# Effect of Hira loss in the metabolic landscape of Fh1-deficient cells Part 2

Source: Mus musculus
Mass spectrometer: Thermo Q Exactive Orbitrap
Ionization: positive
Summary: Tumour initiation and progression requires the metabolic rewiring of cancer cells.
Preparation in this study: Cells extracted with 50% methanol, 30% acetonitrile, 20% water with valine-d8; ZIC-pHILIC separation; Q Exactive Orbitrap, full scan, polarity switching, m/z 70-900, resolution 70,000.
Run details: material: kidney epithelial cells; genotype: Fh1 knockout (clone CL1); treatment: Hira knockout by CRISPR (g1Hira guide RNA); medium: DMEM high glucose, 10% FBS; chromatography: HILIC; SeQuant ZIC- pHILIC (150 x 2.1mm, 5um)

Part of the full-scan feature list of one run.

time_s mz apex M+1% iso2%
563 224.128 2.0e5 - -
563 215.102 1.7e5 - -
563 300.201 1.7e5 - -
563 245.150 1.5e5 - -
563 399.144 1.5e5 - -
564 146.165 8.9e5 - -
564 241.129 4.7e5 - -
564 339.621 3.6e5 - -
564 160.097 3.1e5 - -
564 157.097 2.8e5 - -
564 154.086 2.0e5 - -
564 405.200 1.7e5 - -
564 237.076 1.4e5 - -
566 335.094 1.1e6 - -
566 88.076 7.2e5 - -
566 349.139 6.2e5 - -
566 349.135 5.4e5 - -
566 212.065 4.8e5 - -
566 546.182 3.9e5 - -
566 222.997 3.6e5 - -
566 212.078 3.6e5 - -
566 212.131 3.5e5 - -
566 434.085 3.2e5 - -
566 570.179 3.0e5 - -
566 491.179 2.6e5 - -
566 320.074 2.3e5 - -
566 314.084 2.1e5 - -
566 371.099 1.7e5 - -
566 349.146 1.7e5 - -
566 361.221 1.6e5 - -
566 429.171 1.4e5 - -
566 191.128 1.3e5 - -
567 308.091 6.1e5 - -
567 310.113 6.1e5 - -
567 484.106 5.2e5 - -
567 332.095 4.2e5 - -
567 282.118 3.7e5 - -
567 111.066 3.5e5 - -
567 564.358 2.6e5 - -
567 364.128 2.5e5 - -
567 247.129 2.2e5 - -
567 401.214 2.2e5 - -
567 239.149 2.1e5 - -
567 346.031 1.9e5 - -
567 441.155 1.8e5 - -
567 128.070 1.5e5 - -
567 402.144 1.4e5 - -
567 220.093 1.4e5 - -
567 109.076 1.4e5 - -
567 226.180 1.4e5 - -
568 86.060 1.0e6 - -
568 104.107 9.5e5 - -
568 560.205 7.0e5 26 -
568 148.004 5.3e5 - -
568 236.150 4.0e5 - -
568 178.071 2.6e5 - -
568 87.278 1.9e5 - -
568 187.108 1.8e5 - -
568 330.139 1.5e5 - -
568 213.122 1.5e5 - -
568 322.106 1.4e5 - -
569 773.076 5.3e5 - -
569 523.047 3.8e5 - -
569 398.033 2.7e5 - -
569 274.091 2.3e5 - -
571 343.153 1.4e6 16 -
571 196.064 9.1e5 - -
571 495.109 7.3e5 - -
571 345.188 5.8e5 - -
571 620.124 3.5e5 - -
571 212.126 3.2e5 - -
571 191.103 3.1e5 - -
571 745.137 2.8e5 - -
571 205.118 2.5e5 - -
571 82.053 2.1e5 - -
572 86.060 1.1e6 - -
572 201.016 8.8e5 - -
572 245.080 8.0e5 - -
572 260.171 7.3e5 - -
572 146.081 4.3e5 - -
572 404.186 2.7e5 - -
572 336.087 2.4e5 - -
572 144.066 2.1e5 - -
572 198.185 1.8e5 - -
573 247.140 1.3e6 - -
573 74.096 3.5e5 - -
573 112.087 2.7e5 - -
573 536.164 2.5e5 - -
574 95.060 3.8e5 - -
574 126.030 3.5e5 - -
574 332.146 3.5e5 - -
576 446.159 9.1e5 - -
576 626.080 8.5e5 - -
576 114.055 5.3e5 - -
577 258.000 7.5e5 - -
577 518.092 5.8e5 - -
577 332.005 3.9e5 - -
577 508.139 3.8e5 - -
577 503.061 1.7e5 - -
578 79.021 1.4e6 - -
578 465.099 1.4e6 - -
578 258.064 1.0e6 - -
578 258.076 6.3e5 - -
578 230.096 4.7e5 - -
579 127.021 1.3e6 - -
579 590.113 6.4e5 - -
579 127.019 5.7e5 - -
580 751.094 5.9e5 - -
582 98.984 9.0e5 - -
582 633.153 8.9e5 - -
582 258.140 7.3e5 - -
583 87.079 7.3e5 - -
584 258.079 1.1e6 - -
584 131.082 8.2e5 - -
584 325.154 7.4e5 - -
584 71.072 3.6e5 - -
584 98.982 3.2e5 - -
585 72.055 6.4e5 - -
585 258.450 2.4e5 - -
587 132.056 1.3e6 - -
587 132.052 8.6e5 - -
587 105.110 3.6e5 - -
587 261.604 2.8e5 - -
587 91.987 2.4e5 - -
587 71.071 2.1e5 - -
588 520.249 8.8e5 - -
589 132.120 1.2e6 - -
589 258.083 1.2e6 - -
589 600.267 6.6e5 - -
589 132.049 5.0e5 - -
589 86.095 4.5e5 - -
590 258.221 1.6e6 - -
590 98.984 1.1e6 - -
590 132.100 6.7e5 - -
590 125.000 4.3e5 - -
590 258.042 4.2e5 - -
590 361.087 2.0e5 - -
592 362.083 1.1e6 - -
592 258.161 9.6e5 - -
592 258.140 6.2e5 - -
592 283.110 4.9e5 - -
592 305.252 4.6e5 - -
592 86.095 4.4e5 - -
593 262.102 1.4e6 - -
593 189.087 7.8e5 - -
593 386.168 7.2e5 - -
593 241.154 4.9e5 - -
594 537.195 1.6e6 - -
594 102.128 1.6e6 - -
594 141.113 6.0e5 - -
594 451.187 3.8e5 - -
595 132.094 1.2e6 - -
595 108.056 7.8e5 - -
595 88.076 6.2e5 - -
595 258.165 3.7e5 - -
595 235.154 2.5e5 - -
597 111.055 1.5e6 - -
597 132.036 9.5e5 - -
597 336.087 5.9e5 - -
598 296.066 5.2e5 - -
598 74.096 4.4e5 - -
598 158.081 3.9e5 - -
598 270.148 3.2e5 - -
598 404.236 2.0e5 - -
599 98.984 7.8e5 - -
599 340.153 7.7e5 - -
599 375.198 4.4e5 - -
599 351.113 4.3e5 - -
599 95.060 4.2e5 - -
599 520.332 3.5e5 - -
599 332.005 3.2e5 - -
599 112.087 2.3e5 - -
599 125.107 1.8e5 - -
600 491.179 9.9e5 18 -
600 156.083 4.7e5 - -
600 156.082 3.3e5 - -
600 235.042 3.3e5 - -
600 332.999 3.3e5 - -
600 212.063 3.2e5 - -
600 284.080 2.9e5 - -
600 129.139 2.3e5 - -
600 351.122 2.0e5 - -
600 394.189 1.8e5 - -
600 231.097 1.7e5 - -
600 237.169 1.5e5 - -
602 212.082 3.2e5 - -
602 233.113 2.8e5 - -
602 380.112 2.3e5 - -
602 468.112 2.1e5 - -
602 258.071 1.9e5 - -
602 99.055 1.7e5 - -
602 191.128 1.4e5 - -
602 111.068 1.4e5 - -
603 92.016 9.0e5 - -
603 157.074 8.4e5 - -
603 235.080 4.1e5 - -
603 292.096 2.4e5 - -
603 191.111 1.9e5 - -
603 160.097 1.7e5 - -
603 208.162 1.7e5 - -
603 169.986 1.5e5 - -
603 212.058 1.5e5 - -
603 111.026 1.4e5 - -
604 321.115 1.3e6 16 10
604 350.121 1.3e6 - -
604 147.076 1.2e6 - -
604 172.116 9.9e5 - -
604 212.087 8.1e5 - -
604 400.244 5.7e5 29 -
604 335.094 4.7e5 - -
604 157.170 4.3e5 - -
604 148.004 3.5e5 - -
604 236.073 2.8e5 - -
604 186.124 2.5e5 - -
604 132.102 2.4e5 - -
604 288.253 2.4e5 - -
604 166.086 2.3e5 - -
604 116.071 2.2e5 - -
604 131.107 2.1e5 - -
604 212.181 2.1e5 - -
604 224.128 1.7e5 - -
604 364.702 1.6e5 - -
604 431.197 1.6e5 - -
604 366.043 1.4e5 - -
604 200.172 1.4e5 - -
604 108.081 1.4e5 - -
604 215.023 1.3e5 - -
606 315.158 1.1e6 17 -
606 217.129 1.1e6 - -
606 212.106 8.6e5 - -
606 215.094 5.0e5 - -
606 309.129 4.0e5 - -
606 383.217 3.0e5 - -
606 217.107 2.6e5 - -
606 401.195 2.5e5 - -
606 228.123 2.2e5 - -
606 212.011 2.1e5 - -
606 195.122 2.0e5 - -
606 347.169 1.9e5 - -
606 127.087 1.8e5 - -
606 163.053 1.7e5 - -
606 153.991 1.7e5 - -
606 202.180 1.7e5 - -
606 560.205 1.6e5 - -
606 121.069 1.6e5 - -
606 365.078 1.5e5 - -
606 300.201 1.5e5 - -
606 156.023 1.5e5 - -
606 554.184 1.5e5 - -
606 244.118 1.4e5 - -
606 389.103 1.4e5 - -
606 183.102 1.4e5 - -
607 86.060 5.3e5 - -
607 276.195 4.3e5 - -
607 136.062 3.7e5 - -
607 140.011 3.6e5 - -
607 330.139 2.7e5 - -
607 298.096 2.6e5 - -
607 391.284 2.6e5 - -
607 146.980 2.5e5 - -
607 111.067 2.1e5 - -
607 332.185 1.9e5 - -
607 212.066 1.8e5 - -
607 138.066 1.6e5 - -
607 168.069 1.6e5 - -
607 122.081 1.5e5 - -
607 156.097 1.5e5 - -
607 193.133 1.5e5 - -
607 89.071 1.4e5 - -
608 178.059 1.1e6 - -
608 257.090 3.4e5 - -
608 212.112 2.9e5 - -
608 349.153 2.8e5 - -
608 105.074 2.7e5 - -
608 257.149 2.6e5 - -
608 546.182 2.6e5 - -
608 146.081 1.7e5 - -
608 365.206 1.6e5 - -
608 156.088 1.4e5 - -
608 222.170 1.4e5 - -
609 445.165 1.1e6 18 -
609 88.076 6.7e5 - -
609 212.078 3.1e5 - -
609 656.251 2.8e5 - -
609 135.101 2.8e5 - -
609 123.055 2.7e5 - -
609 174.992 2.2e5 - -
609 128.071 2.2e5 - -
609 100.112 1.8e5 - -
609 123.040 1.5e5 - -
609 149.117 1.5e5 - -
609 203.223 1.4e5 - -
611 250.051 6.9e5 - -
611 191.040 5.5e5 - -
611 196.080 3.1e5 - -
611 325.127 2.4e5 - -
611 82.053 2.2e5 - -
611 151.096 2.2e5 - -
611 139.015 2.0e5 - -
611 212.177 1.8e5 - -
612 380.146 5.7e5 - -
612 381.145 5.5e5 - -
612 189.123 5.0e5 - -
612 149.023 4.1e5 - -
613 316.126 4.2e5 - -
613 424.186 3.1e5 - -
613 212.128 2.7e5 - -
614 147.052 7.1e5 - -
614 146.093 6.9e5 - -
614 405.209 6.0e5 - -
614 185.032 3.2e5 - -
614 224.186 3.1e5 - -
614 402.127 1.8e5 - -
616 85.052 4.2e5 - -
616 97.040 3.4e5 - -
619 112.039 5.3e5 - -
619 75.031 2.7e5 - -
619 80.049 2.6e5 - -
619 91.987 2.5e5 - -
619 172.073 2.4e5 - -
620 130.067 1.4e6 - -
620 810.131 1.1e6 - -
620 111.117 5.5e5 - -
622 147.088 1.4e6 - -
622 147.124 1.4e6 - -
622 130.060 1.1e6 - -
622 230.113 1.0e6 - -
622 130.038 8.2e5 - -
622 130.076 7.1e5 - -
622 125.071 4.2e5 - -
622 107.060 2.7e5 - -
622 85.028 1.9e5 - -
623 130.058 1.5e6 - -
623 147.127 1.5e6 - -
623 147.090 1.2e6 - -
623 130.091 1.1e6 - -
623 130.061 9.2e5 - -
623 147.100 7.2e5 - -
623 152.032 6.6e5 - -
623 585.283 1.7e5 - -
624 130.089 6.4e5 - -
624 170.061 5.5e5 - -
625 147.114 1.8e5 - -
627 147.025 8.9e5 - -
627 130.008 6.2e5 - -
627 190.119 5.9e5 - -
627 185.032 5.1e5 - -
627 250.047 4.0e5 - -
627 117.066 3.2e5 - -
627 87.055 3.1e5 - -
627 309.129 2.9e5 - -
627 337.109 2.4e5 - -
628 151.048 9.2e5 - -
628 315.127 6.3e5 - -
628 252.997 6.2e5 - -
628 445.164 6.1e5 - -
628 250.051 5.1e5 - -
628 191.040 4.6e5 - -
628 380.146 4.1e5 - -
628 235.080 4.0e5 - -
628 576.192 4.0e5 - -
628 332.999 3.2e5 - -
628 81.045 3.1e5 - -
629 246.181 9.2e5 - -
629 302.146 3.2e5 - -
629 129.139 2.4e5 - -
629 343.164 2.3e5 - -
630 72.044 4.7e5 - -
630 416.055 4.3e5 - -
630 130.092 2.9e5 - -
630 157.074 2.8e5 - -
630 116.071 2.2e5 - -
630 178.058 2.1e5 - -
632 367.164 8.3e5 20 -
632 418.052 4.7e5 - -
632 365.105 3.8e5 - -
632 492.280 3.3e5 - -
632 131.081 2.7e5 - -
632 394.189 1.9e5 - -
632 200.172 1.7e5 - -
632 91.052 1.6e5 - -
632 446.167 1.5e5 - -
632 256.165 1.5e5 - -
632 109.076 1.5e5 - -
633 484.139 4.8e5 - -
633 472.265 2.5e5 - -
633 158.081 2.3e5 - -
633 441.102 2.1e5 - -
633 112.087 1.9e5 - -
634 273.051 1.6e6 - -
634 128.071 4.0e5 - -
634 545.095 2.0e5 - -
634 206.048 2.0e5 - -
634 146.081 1.6e5 - -
634 127.087 1.6e5 - -
634 397.138 1.6e5 - -
634 523.113 1.4e5 - -
636 315.158 1.6e6 - -
636 114.091 1.2e6 - -
636 98.984 6.2e5 - -
